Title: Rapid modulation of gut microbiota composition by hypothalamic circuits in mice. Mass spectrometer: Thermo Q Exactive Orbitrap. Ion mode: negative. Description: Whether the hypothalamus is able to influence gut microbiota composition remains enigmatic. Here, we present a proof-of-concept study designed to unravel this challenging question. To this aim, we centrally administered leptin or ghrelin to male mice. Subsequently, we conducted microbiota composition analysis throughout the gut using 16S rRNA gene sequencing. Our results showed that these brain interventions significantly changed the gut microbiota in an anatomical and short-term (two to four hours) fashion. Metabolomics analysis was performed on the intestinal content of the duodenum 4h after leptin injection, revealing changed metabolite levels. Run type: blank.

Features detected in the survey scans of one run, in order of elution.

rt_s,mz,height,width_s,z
1003,148.045,1.5e5,13,-
1003,164.073,1.3e5,22,-
1003,101.026,1.2e5,16,-
1003,104.036,9.0e4,38,-
1003,193.036,5.9e4,42,-
1003,115.005,4.8e4,51,-
1003,159.079,4.2e4,22,-
1003,350.929,3.6e4,26,-
1003,187.110,3.2e4,26,-
1003,74.025,3.0e4,22,-
1003,313.931,2.8e4,29,-
1006,158.083,9.6e4,29,-
1006,146.047,7.7e4,32,-
1006,206.922,4.9e4,174,-
1006,210.868,3.6e4,61,-
1006,172.099,3.2e4,42,-
1006,453.286,3.2e4,42,-
1006,323.909,3.2e4,29,-
1006,153.901,2.9e4,22,-
1009,133.015,7.2e4,77,-
1013,96.010,4.9e4,26,-
1013,187.935,4.4e4,193,-
1013,216.885,3.4e4,45,-
1016,140.037,2.5e4,22,-
1019,94.012,7.2e4,574,-
1019,84.944,3.8e4,26,-
1019,172.831,3.2e4,22,-
1022,316.875,4.6e4,64,-
1022,128.879,3.9e4,19,-
1022,423.275,2.6e4,32,-
1025,92.929,9.0e4,366,-
1025,275.906,8.8e4,109,-
1025,91.991,7.1e4,68,-
1025,159.987,4.3e4,74,-
1025,138.862,2.5e4,16,-
1029,182.980,8.9e4,22,-
1029,310.931,4.8e4,35,-
1029,92.035,4.6e4,16,-
1029,217.878,4.1e4,77,-
1029,183.849,3.1e4,138,-
1032,96.970,6.3e4,289,-
1032,292.987,4.5e4,68,-
1032,125.026,3.6e4,29,-
1035,90.993,1.5e5,22,-
1035,213.911,4.8e4,302,-
1035,168.837,3.9e4,51,-
1035,185.057,3.8e4,26,-
1035,195.907,3.4e4,71,-
1038,182.997,9.6e4,74,-
1038,126.882,6.3e4,302,-
1038,282.940,3.8e4,54,-
1041,146.984,7.8e4,83,-
1041,260.916,5.7e4,87,-
1041,125.037,5.4e4,54,-
1041,193.036,3.2e4,19,-
1041,228.904,3.1e4,42,-
1045,157.972,3.1e4,58,-
1048,299.919,3.9e4,74,-
1048,137.037,3.1e4,100,-
1048,327.233,3.1e4,61,-
1051,218.877,5.4e4,187,-
1051,299.931,4.3e4,74,-
1051,159.067,3.5e4,29,-
1051,135.972,3.2e4,23,-
1051,201.125,2.7e4,49,-
1054,213.884,1.3e5,58,-
1054,124.892,8.5e4,26,-
1054,187.853,5.6e4,19,-
1054,296.982,4.2e4,32,-
1054,73.971,3.5e4,90,-
1054,450.285,3.3e4,68,-
1054,62.985,3.1e4,103,-
1054,196.947,3.1e4,20,-
1054,179.904,2.9e4,32,-
1054,221.903,2.8e4,32,-
1058,192.960,4.8e4,116,-
1061,192.068,3.1e4,58,-
1064,136.036,4.3e4,61,-
1064,197.853,3.5e4,45,-
1064,144.993,3.3e4,26,-
1067,90.987,5.7e4,55,-
1067,135.922,3.9e4,148,-
1067,216.884,3.4e4,20,-
1071,191.863,3.8e4,122,-
1074,115.005,4.9e4,13,-
1074,375.275,4.2e4,39,-
1074,187.098,3.8e4,39,-
1074,128.879,2.9e4,49,-
1080,136.911,4.1e4,84,-
1080,265.877,3.5e4,48,-
1080,172.942,3.4e4,81,-
1080,374.880,3.3e4,23,-
1084,241.990,3.6e4,13,-
1087,182.998,9.6e4,55,-
1087,279.233,5.9e4,238,-
1087,248.887,5.2e4,74,-
1087,195.907,4.1e4,19,-
1087,153.901,3.8e4,26,-
1087,164.928,3.4e4,36,-
1090,210.868,4.8e4,32,-
1090,197.068,3.0e4,26,-
1093,92.035,6.1e4,84,-
1093,259.933,4.0e4,81,-
1096,209.067,1.2e5,16,-
1096,101.026,6.9e4,61,-
1096,193.036,4.6e4,39,-
1096,181.948,3.8e4,45,-
1100,158.058,8.0e4,55,-
1100,255.922,6.6e4,45,-
1100,123.063,6.3e4,42,-
1100,188.950,5.4e4,363,-
1100,247.892,4.1e4,74,-
1100,315.834,3.9e4,39,-
1103,182.997,8.9e4,32,-
1103,289.902,6.5e4,155,-
1103,343.894,6.2e4,270,-
1103,146.973,6.1e4,32,-
1103,136.911,3.7e4,32,-
1106,125.026,2.8e4,23,-
1109,91.021,8.2e4,126,-
1109,155.875,3.2e4,39,-
1109,221.903,3.1e4,42,-
1109,210.932,3.1e4,39,-
1112,264.934,3.7e4,58,-
1112,189.871,3.5e4,32,-
1112,292.896,3.4e4,23,-
1112,216.884,2.9e4,42,-
1116,299.931,5.2e4,29,-
1116,177.907,4.9e4,68,-
1116,142.997,3.9e4,58,-
1116,82.947,3.6e4,71,-
1116,309.977,3.6e4,26,-
1116,272.912,3.5e4,26,-
1116,182.898,3.4e4,84,-
1116,374.881,2.4e4,29,-
1119,157.972,4.2e4,39,-
1119,173.966,3.2e4,36,-
1119,403.306,2.8e4,36,-
1125,224.909,1.3e5,141,-
1125,140.037,3.4e4,39,-
1125,317.830,2.2e4,29,-
1132,187.853,5.0e4,16,-
1132,453.305,5.0e4,119,-
1132,113.026,4.7e4,39,-
1132,117.057,4.1e4,26,-
1135,332.895,3.6e4,119,-
1138,190.019,3.7e4,100,-
1142,182.997,7.8e4,35,-
1142,94.973,4.3e4,32,-
1145,192.068,5.7e4,86,-
1145,453.286,4.4e4,64,-
1148,91.097,4.0e4,77,-
1148,183.849,3.9e4,58,-
1148,124.042,3.0e4,35,-
1148,159.079,2.2e4,26,-
1151,71.014,1.3e5,135,-
1151,157.884,5.5e4,199,-
1151,114.991,4.4e4,39,-
1151,143.072,4.0e4,42,-
1154,226.910,7.3e4,235,-
1154,125.026,6.2e4,119,-
1158,90.028,1.3e5,533,-
1158,174.830,1.3e5,22,-
1158,201.849,9.9e4,19,-
1158,176.827,4.5e4,13,-
1158,375.276,4.1e4,52,-
1158,241.990,3.2e4,19,-
1158,185.058,2.5e4,22,-
1161,73.971,2.8e4,74,-
1164,228.999,1.3e5,38,-
1164,239.904,7.9e4,74,-
1164,182.998,6.9e4,45,-
1167,213.917,6.0e4,80,-
1167,115.005,4.5e4,26,-
1170,91.021,7.7e4,64,-
1170,187.935,4.6e4,48,-
1170,173.966,2.8e4,42,-
1174,190.859,1.4e5,196,-
1174,248.922,1.3e5,270,-
1174,316.921,1.2e5,74,-
1174,187.099,4.5e4,38,-
1174,72.993,4.5e4,58,-
1174,315.833,4.2e4,54,-
1174,191.863,3.9e4,87,-
1174,69.009,2.7e4,26,-
1177,107.995,6.3e4,147,-
1177,115.016,4.1e4,54,-
1177,374.880,3.1e4,51,-
1180,62.985,3.4e4,54,-
1183,92.929,7.4e4,67,-
1183,401.899,4.1e4,151,-
1183,173.058,2.7e4,26,-
1186,197.809,1.1e5,19,-
1186,204.925,9.6e4,58,-
1186,259.816,5.7e4,58,-
1186,144.068,5.6e4,192,-
1186,148.045,5.5e4,115,-
1186,209.920,5.3e4,171,-
1186,214.954,5.0e4,83,-
1186,238.932,4.3e4,32,-
